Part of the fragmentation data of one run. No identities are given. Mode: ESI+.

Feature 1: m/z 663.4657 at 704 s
# large
439.315, 495.395, 496.400, 551.467, 607.543
# small
189.143, 307.200, 313.291, 363.016, 383.243, 431.032, 440.325, 494.305, 497.415, 552.477, 583.550, 608.535, 661.615

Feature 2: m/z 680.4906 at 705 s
# large
439.319, 495.390, 663.622, 664.628
# small
440.317, 441.321, 496.395, 520.723, 551.470, 552.472, 607.546, 609.552, 613.499, 614.509, 665.634, 677.657, 678.670, 678.885

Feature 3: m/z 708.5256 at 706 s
# large
439.318, 495.395, 496.398, 551.471, 552.475, 607.548, 663.627, 664.631
# small
383.237, 384.248, 440.322, 497.400, 553.473, 608.554, 609.552, 663.712, 665.634

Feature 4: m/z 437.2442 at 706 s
# large
180.122, 199.030, 233.044, 369.913, 371.261, 395.398, 404.310, 407.337, 434.388, 435.125, 435.424

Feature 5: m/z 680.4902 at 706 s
# large
439.317, 495.393, 496.394, 551.471, 663.624, 664.629
# small
363.263, 383.238, 384.247, 440.320, 497.402, 552.475, 581.452, 607.546, 608.542, 614.499, 664.719, 665.632

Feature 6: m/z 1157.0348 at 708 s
# large
494.565, 495.568
# small
158.967, 299.187, 362.916, 401.975, 430.917, 491.377, 496.567, 497.230, 500.298, 663.447, 663.864, 758.581, 809.442, 827.462, 851.781, 1154.627

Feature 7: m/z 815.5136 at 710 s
# large
150.126, 333.242, 351.245, 353.273, 430.900, 533.024, 535.272, 538.293, 542.336, 556.237, 587.452, 589.479, 590.485, 685.422, 811.460, 812.463, 813.466
# small
151.131

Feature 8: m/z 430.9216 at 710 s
# large
226.951, 429.321
# small
111.046, 149.027, 158.966, 283.118, 294.937, 311.292, 329.669, 361.233, 362.930, 363.093, 385.191, 397.236, 415.256, 428.235, 428.734, 429.165

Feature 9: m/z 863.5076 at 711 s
# large
201.072, 226.953, 347.192, 390.182, 391.178, 497.258, 540.232, 541.241, 544.306, 581.246, 582.234, 583.250, 585.245, 609.266, 611.270, 859.540, 860.537, 861.476

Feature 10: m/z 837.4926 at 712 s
# large
173.078, 174.086, 226.948, 270.982, 329.028, 430.914, 566.885, 581.235, 583.252, 584.249, 585.252, 702.861, 835.461
# small
313.275, 362.921, 556.217, 613.475, 833.615

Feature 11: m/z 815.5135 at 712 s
# large
150.128, 313.278, 329.034, 351.254, 353.264, 584.251, 587.457, 589.474, 590.475, 811.457, 812.466, 813.465, 813.560
# small
325.235, 352.271, 494.574, 534.266, 579.292

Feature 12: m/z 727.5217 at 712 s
# large
685.433, 686.437
# small
119.084, 681.485, 682.480, 687.440, 688.509, 724.524, 725.454, 725.490, 725.532

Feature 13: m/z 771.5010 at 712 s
# large
109.100, 156.149, 158.963, 226.953, 362.930, 377.221, 427.272, 430.907, 431.925, 494.594, 498.901, 566.890, 735.021, 737.959, 767.664, 768.455, 769.552, 769.604

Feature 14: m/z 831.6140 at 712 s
# large
90.978, 128.046, 142.955, 173.081, 200.957, 226.947, 236.998, 294.940, 299.097, 304.974, 523.331, 549.337, 579.214, 581.234, 583.252, 680.360, 828.728, 829.806

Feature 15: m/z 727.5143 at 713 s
# large
685.433, 686.436, 687.432
# small
141.056, 226.947, 311.146, 324.336, 479.071, 559.259, 645.629, 654.127, 685.521, 688.449, 693.447, 723.509, 724.520, 725.033, 725.511

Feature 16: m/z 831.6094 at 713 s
# large
151.077, 173.079, 212.978, 216.920, 217.818, 265.956, 270.990, 329.023, 345.031, 392.325, 413.460, 435.403, 523.328, 549.337, 581.232, 583.253, 681.950, 829.505

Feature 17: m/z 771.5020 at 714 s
# large
108.083, 158.965, 226.950, 228.966, 230.989, 247.089, 362.927, 371.166, 371.357, 430.911, 494.569, 498.900, 522.630, 566.885, 634.881, 767.785, 769.621, 769.747

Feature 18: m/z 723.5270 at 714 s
# large
685.432
# small
133.092, 141.051, 158.957, 163.035, 226.953, 286.912, 301.152, 425.288, 469.294, 523.601, 575.539, 686.436, 719.825, 720.528, 720.605, 721.482, 721.559

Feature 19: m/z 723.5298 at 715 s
# large
469.289, 685.439, 686.436
# small
133.085, 246.110, 330.237, 417.261, 420.889, 441.313, 472.438, 581.263, 657.366, 669.595, 673.220, 676.379, 687.432, 719.818, 721.459

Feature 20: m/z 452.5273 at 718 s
# large
157.178, 173.026, 187.044, 242.287, 277.144, 315.162, 405.307, 449.113, 449.269, 450.277, 450.749, 450.944

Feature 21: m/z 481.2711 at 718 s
# large
111.116, 158.967, 187.057, 227.209, 256.261, 265.967, 292.257, 310.347, 325.366, 425.260, 437.367, 437.487, 441.305, 442.303, 479.260, 479.326, 479.496, 479.770

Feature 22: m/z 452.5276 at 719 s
# large
107.077, 141.089, 158.995, 173.062, 193.200, 238.851, 244.140, 319.225, 348.265, 352.860, 372.045, 385.283, 413.211, 420.420, 446.462, 449.274, 449.372, 450.378

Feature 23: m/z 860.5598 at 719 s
# large
159.003, 227.008, 239.291, 266.025, 494.687, 576.493, 581.369, 583.396, 607.410, 609.418, 815.682, 837.447, 842.728, 857.820, 857.878, 857.922, 858.394, 858.887

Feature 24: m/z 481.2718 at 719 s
# large
58.084, 142.975, 177.166, 199.146, 212.823, 398.348, 412.329, 439.462, 441.395, 442.393, 478.652, 479.364, 479.655

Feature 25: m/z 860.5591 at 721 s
# large
215.176, 227.007, 423.350, 424.358, 460.393, 495.684, 571.429, 572.424, 581.373, 583.387, 606.742, 609.399, 856.828, 857.429, 857.860, 857.915, 858.413, 858.898

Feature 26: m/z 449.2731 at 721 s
# large
173.062, 177.148, 248.110, 257.276, 367.220, 411.349, 446.393, 447.078, 447.299, 447.394, 447.454, 447.496

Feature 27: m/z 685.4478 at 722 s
# large
683.435
# small
90.974, 226.969, 243.123, 281.167, 323.223, 336.247, 387.195, 479.242, 571.531, 644.907, 681.286, 681.406, 681.546, 682.658, 682.755, 683.573, 683.635

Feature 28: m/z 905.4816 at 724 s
# large
226.951, 837.474, 838.477, 903.558
# small
537.248, 565.246, 566.890, 581.229, 583.250, 607.253, 625.270, 626.265, 634.876, 770.852, 839.485, 840.479, 860.538, 861.541

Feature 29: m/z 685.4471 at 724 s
# large
683.430
# small
214.156, 226.949, 250.173, 270.978, 285.054, 310.300, 362.929, 432.281, 581.397, 602.274, 613.318, 613.432, 614.352, 620.442, 651.416, 672.615, 683.592

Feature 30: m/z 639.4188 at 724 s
# large
107.964, 158.967, 226.956, 269.313, 282.308, 301.200, 336.913, 362.952, 380.200, 383.240, 478.161, 520.208, 569.015, 569.322, 607.879, 636.075, 636.564, 637.549

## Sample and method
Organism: Cyanobacteria
Mass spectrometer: maXis
Preparation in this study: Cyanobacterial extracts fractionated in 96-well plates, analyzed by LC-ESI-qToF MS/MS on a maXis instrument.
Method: LC-ESI-qToF MS/MS, maXis
Data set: Cyanobacteria
Accession: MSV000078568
